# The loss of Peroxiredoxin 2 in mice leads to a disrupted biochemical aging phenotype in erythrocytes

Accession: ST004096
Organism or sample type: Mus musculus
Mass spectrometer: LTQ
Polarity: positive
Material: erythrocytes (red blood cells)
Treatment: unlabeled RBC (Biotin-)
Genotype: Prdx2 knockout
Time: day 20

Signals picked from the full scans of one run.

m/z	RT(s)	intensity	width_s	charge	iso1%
702.8	288	1.0e5	2	1	72
576.1	288	1.0e5	2	-	-
594.5	289	4.0e5	2	1	39
708.7	289	3.9e5	2	-	-
593.6	289	3.4e5	2	-	-
700.8	289	2.6e5	2	-	-
710.6	289	2.0e5	2	-	-
705.1	289	1.4e5	2	1	53
694.7	289	1.1e5	2	-	-
881.4	289	1.0e5	2	-	-
707.1	289	9.3e4	2	-	-
616.3	289	1.6e6	2	1	38
608.3	289	5.0e5	2	1	54
601.1	289	3.6e5	2	-	-
726.4	289	3.0e5	2	1	62
601.9	289	3.0e5	2	1	58
717.5	289	2.9e5	2	-	-
718.4	289	2.5e5	3	1	66
598.2	289	1.8e5	2	1	33
713.9	289	1.7e5	2	1	52
614.2	289	1.7e5	2	-	-
605.5	289	1.4e5	2	-	-
612.8	289	1.4e5	4	-	-
722.9	289	1.3e5	2	1	26
591.1	289	1.2e5	3	-	-
448.0	289	9.6e4	2	1	36
615.6	290	5.7e5	2	-	-
735.1	290	3.2e5	2	1	72
624.3	290	2.3e5	2	1	53
612.4	290	1.1e5	4	-	-
623.0	290	4.5e5	2	-	-
631.1	290	4.0e5	1	1	30
623.7	290	3.4e5	2	1	52
638.5	290	2.8e5	2	-	-
752.8	290	2.6e5	2	1	71
744.9	290	2.4e5	1	1	47
620.2	290	1.8e5	2	1	42
754.6	290	1.5e5	3	-	-
613.2	290	1.3e5	2	-	-
621.7	290	1.3e5	2	-	-
